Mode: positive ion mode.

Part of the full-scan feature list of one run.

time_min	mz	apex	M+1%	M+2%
16.34	1264.588	3.3e1	-	-
16.35	701.282	1.3e2	43	-
16.35	646.289	8.6e1	-	-
16.35	685.281	7.5e1	-	-
16.35	706.287	4.3e1	-	-
16.35	663.308	3.5e1	-	-
16.35	1230.567	1.0e2	49	22
16.35	654.278	9.5e1	-	-
16.35	675.298	6.1e1	-	-
16.35	684.283	5.5e1	-	-
16.35	659.282	5.1e1	28	-
16.36	653.277	1.2e2	-	-
16.36	643.280	3.3e1	-	-
16.37	675.290	5.6e1	-	-
16.37	557.413	3.8e1	-	-
16.38	307.224	1.1e2	-	-
16.38	611.300	5.1e1	-	-
16.38	876.658	4.6e1	-	-
16.39	947.507	9.3e1	59	-
16.39	1017.438	4.2e1	-	-
16.39	684.271	3.9e1	-	-
16.39	952.587	3.9e1	-	-
16.40	335.255	1.3e2	27	-
16.40	541.388	8.9e1	-	-
16.40	832.632	7.8e1	45	-
16.40	111.017	5.2e1	-	-
16.40	954.610	4.9e1	-	-
16.40	604.272	4.3e1	-	-
16.40	729.494	4.2e1	56	-
16.41	501.352	7.8e1	-	-
16.41	716.561	7.0e1	-	-
16.41	607.531	6.8e1	-	-
16.41	608.538	6.2e1	-	-
16.41	654.268	5.7e1	-	-
16.41	929.574	5.2e1	-	-
16.41	934.526	4.7e1	-	-
16.41	826.556	9.8e1	-	-
16.41	900.520	8.6e1	49	-
16.41	860.493	7.0e1	-	-
16.41	461.323	5.9e1	31	-
16.41	827.572	4.8e1	-	-
16.41	793.552	4.4e1	54	-
16.41	831.524	4.1e1	-	-
16.41	531.398	3.7e1	-	-
16.41	865.445	3.7e1	65	-
16.42	905.472	6.7e1	53	-
16.42	865.462	5.3e1	46	-
16.42	105.955	4.9e1	-	-
16.42	507.403	4.5e1	41	-
16.43	788.603	1.0e2	-	-
16.43	554.514	4.1e1	37	-
16.44	964.615	1.0e2	60	-
16.44	969.577	7.1e1	56	29
16.44	507.397	5.1e1	-	-
16.44	630.280	4.3e1	-	-
16.44	970.568	3.5e1	57	-
16.45	744.578	9.2e1	54	-
16.45	142.095	3.3e1	-	-
16.46	589.478	4.7e1	-	-
16.46	177.053	3.6e1	-	-
16.46	749.526	6.6e1	-	-
16.46	588.472	5.6e1	-	-
16.47	106.907	8.4e1	-	-
16.47	188.958	4.6e1	-	-
16.48	144.982	1.1e2	-	-
16.48	700.554	1.0e2	34	14
16.48	701.556	5.5e1	26	-
16.49	656.527	8.1e1	-	-
16.49	100.508	3.4e1	-	-
16.50	102.078	6.9e1	-	-
16.52	657.526	3.7e1	-	-
16.52	338.279	4.8e1	-	-
16.53	579.257	8.9e1	-	-
16.53	108.907	7.7e1	-	-
16.54	613.487	1.1e2	44	-
16.54	637.287	7.8e1	-	-
16.54	586.457	5.6e1	-	-
16.56	188.959	3.8e1	-	-
16.56	673.291	3.5e1	-	-
16.57	437.144	1.0e2	20	-
16.57	391.283	4.6e1	-	-
16.57	181.121	3.3e1	-	-
16.57	583.424	6.2e1	-	-
16.58	568.474	5.7e1	-	-
16.58	445.305	4.8e1	-	-
16.58	767.481	3.5e1	-	-
16.60	435.144	9.4e1	25	-
16.60	524.447	4.2e1	-	-
16.62	142.098	5.2e1	-	-
16.63	814.544	5.0e1	-	-
16.67	750.513	1.2e2	54	-
16.67	571.433	1.1e2	40	-
16.67	146.981	5.5e1	-	-
16.67	261.144	4.2e1	-	-
16.68	167.033	1.0e2	-	-
16.68	280.162	3.3e1	-	-
16.68	393.292	1.2e2	26	-
16.69	259.188	1.1e2	-	-
16.69	802.569	6.1e1	-	-
16.70	129.055	9.6e1	-	-
16.70	103.957	8.2e1	-	-
16.70	147.064	4.3e1	-	-
16.71	111.043	6.5e1	-	-
16.71	241.179	4.2e1	-	-
16.72	610.303	3.6e1	-	-
16.76	621.263	4.9e1	-	-
16.84	445.362	3.6e1	-	-
16.85	142.095	4.4e1	-	-
16.86	642.528	3.9e1	-	-
16.88	372.323	3.7e1	-	-
16.89	739.512	7.8e1	-	-
16.89	621.265	5.7e1	-	-
16.90	743.472	4.9e1	50	-
16.90	559.434	8.6e1	42	-
16.92	589.472	5.0e1	-	-
16.92	611.186	3.4e1	-	-
16.93	658.419	6.5e1	-	-
16.93	720.415	4.8e1	-	-
16.94	698.443	1.1e2	-	-
16.94	703.415	4.7e1	41	-
16.95	461.323	1.0e2	-	-
16.95	729.490	1.1e2	-	-
16.95	747.506	9.6e1	-	-
16.95	623.364	3.9e1	-	-
16.96	831.562	1.2e2	45	-
16.96	778.539	7.7e1	57	-
16.96	475.336	5.3e1	-	-
16.96	583.430	5.2e1	-	-
16.96	333.242	3.6e1	-	-
16.97	834.569	1.3e2	-	-
16.97	847.566	1.0e2	-	-
16.97	233.186	5.4e1	-	-
16.97	469.281	5.0e1	-	-
16.97	584.434	4.0e1	-	-
16.99	826.543	1.2e2	44	20
16.99	515.371	5.3e1	-	-
16.99	730.489	5.2e1	-	-
16.99	613.430	4.8e1	-	-
17.00	555.409	3.3e1	-	-
17.01	1084.838	5.9e1	67	22
17.01	794.562	5.7e1	-	-
17.01	613.442	5.4e1	38	-
17.01	309.234	4.3e1	-	-
17.01	639.277	3.7e1	-	-
17.02	461.318	8.7e1	44	-
17.03	501.352	1.3e2	45	18
17.03	810.526	7.8e1	42	-
17.03	605.365	5.4e1	-	-
17.03	772.480	4.8e1	-	-
17.04	658.411	9.4e1	43	-
17.04	760.433	5.5e1	-	-
17.04	645.393	4.5e1	-	-
17.04	685.426	4.1e1	58	-
17.05	698.441	1.3e2	45	13
17.05	610.182	8.1e1	60	-
17.05	720.408	7.2e1	42	-
17.05	743.434	7.1e1	-	-
17.05	952.599	6.1e1	56	-
17.05	477.324	3.7e1	-	-
17.05	623.372	3.6e1	-	-
17.06	102.078	7.7e1	-	-
17.06	536.163	3.9e1	-	-
17.06	146.983	5.2e1	-	-
17.06	924.265	3.6e1	78	-
17.10	569.423	4.3e1	-	-
17.10	190.958	4.2e1	-	-
17.12	518.296	4.5e1	-	-
17.14	888.522	5.3e1	-	-
17.14	520.294	4.8e1	-	-
17.15	391.280	1.2e2	-	-
17.15	339.339	1.1e2	-	-
17.15	982.634	5.3e1	-	-
17.16	595.468	9.2e1	-	-
17.16	371.316	8.3e1	-	-
17.16	267.265	7.2e1	24	-
17.16	142.096	5.4e1	-	-
17.16	149.022	4.8e1	-	-
17.16	589.476	4.5e1	-	-
17.16	611.458	3.3e1	-	-
17.17	975.536	7.6e1	72	-
17.17	621.269	6.3e1	55	-
17.17	291.300	5.6e1	-	-
17.17	933.534	4.2e1	-	-
17.17	125.133	4.1e1	-	-
17.17	792.543	3.8e1	-	-
17.17	616.479	3.6e1	-	-
17.17	419.311	1.3e2	31	-
17.17	111.116	1.1e2	-	-
17.17	853.411	7.2e1	-	-
17.17	1043.482	6.3e1	-	-
17.17	957.601	4.9e1	-	-
17.17	445.359	4.0e1	-	-
17.17	102.090	3.9e1	-	-
17.17	933.514	3.9e1	-	-
17.17	109.101	3.7e1	-	-
17.18	980.629	5.5e1	56	-
17.19	1045.478	6.2e1	56	-
17.19	596.471	3.8e1	-	-
17.21	519.294	1.3e2	-	-
17.21	337.279	3.3e1	-	-
